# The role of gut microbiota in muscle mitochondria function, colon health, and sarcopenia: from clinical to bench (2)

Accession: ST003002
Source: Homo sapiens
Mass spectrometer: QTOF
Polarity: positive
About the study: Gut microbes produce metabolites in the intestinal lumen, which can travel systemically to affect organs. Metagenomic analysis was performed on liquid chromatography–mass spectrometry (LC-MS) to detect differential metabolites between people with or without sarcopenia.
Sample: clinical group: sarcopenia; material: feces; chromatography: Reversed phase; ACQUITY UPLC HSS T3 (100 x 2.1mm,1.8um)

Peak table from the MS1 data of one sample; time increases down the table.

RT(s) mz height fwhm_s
741 272.937 4.5e2 3
741 104.993 1.3e3 10
743 80.948 4.5e2 4
744 74.932 5.6e2 3
744 133.929 2.5e2 5
746 89.060 5.4e2 15
746 205.143 4.2e2 10
747 163.133 1.4e3 17
747 87.044 9.1e2 15
748 107.070 5.2e2 20
749 262.981 3.5e2 8
749 259.939 3.0e2 8
749 104.993 7.3e2 13
750 338.967 4.5e2 9
750 86.061 3.1e2 10
755 159.992 4.0e2 18
755 175.028 3.9e2 13
755 71.953 3.5e2 10
756 100.076 3.6e2 27
756 272.937 3.0e2 7
758 107.967 5.1e2 18
758 115.957 3.2e2 4
759 124.024 9.6e2 16
759 82.998 3.5e2 5
761 86.061 3.5e2 4
762 144.981 3.5e2 3
762 74.932 3.2e2 13
763 124.965 2.7e2 3
766 136.922 1.3e3 30
768 142.938 5.2e2 28
772 194.963 4.8e2 25
772 218.974 4.7e2 16
776 90.936 3.9e2 27
776 108.451 2.9e2 4
776 171.982 2.7e2 4
778 116.437 4.4e2 33
781 87.938 6.1e2 28
781 81.938 3.3e2 12
782 144.982 9.9e2 34
782 56.966 3.1e2 2
782 61.527 2.6e2 3
783 234.890 4.1e2 13
785 164.920 2.3e2 4
786 71.930 2.8e2 5
788 218.925 4.8e2 46
789 100.076 3.0e2 9
790 160.949 3.2e2 5
791 126.999 3.0e2 3
791 131.974 2.6e2 5
792 61.527 2.6e2 5
793 234.890 3.1e2 8
794 116.928 2.9e2 4
795 194.963 2.8e2 6
796 100.957 4.4e2 33
799 85.943 2.9e2 7
801 131.974 4.1e2 2
801 259.939 3.0e2 6
801 71.930 2.7e2 4
802 91.015 3.9e2 9
802 116.437 3.2e2 7
802 142.939 2.6e2 4
803 99.925 4.2e2 44
803 80.948 2.5e2 3
804 126.999 3.4e2 3
805 86.061 3.3e2 24
807 118.910 2.8e2 3
808 245.891 2.8e2 3
810 159.033 3.1e2 17
810 101.008 3.5e2 7
811 259.939 3.4e2 3
811 100.973 3.0e2 6
812 170.982 3.9e2 5
813 116.928 3.1e2 18
813 130.966 3.8e2 54
813 538.881 2.5e2 5
814 55.935 3.7e2 4
814 217.038 3.5e2 6
814 143.995 2.8e2 6
815 234.889 3.2e2 18
815 61.527 3.2e2 18
816 100.957 3.0e2 4
817 85.943 3.4e2 8
817 80.948 2.9e2 5
819 113.951 2.9e2 4
820 160.949 2.6e2 6
821 245.891 2.8e2 4
821 54.987 2.7e2 6
822 131.974 4.0e2 34
825 240.987 2.5e2 5
826 54.987 3.0e2 4
826 129.956 2.4e2 3
827 148.976 2.9e2 6
828 84.996 2.5e2 5
829 158.019 3.7e2 28
829 100.957 3.5e2 14
831 100.974 3.7e2 4
832 81.070 3.4e2 7
832 99.924 3.1e2 5
833 61.527 4.5e2 4
834 240.986 3.2e2 5
834 245.891 2.6e2 7
834 234.018 2.5e2 4
835 118.910 2.7e2 4
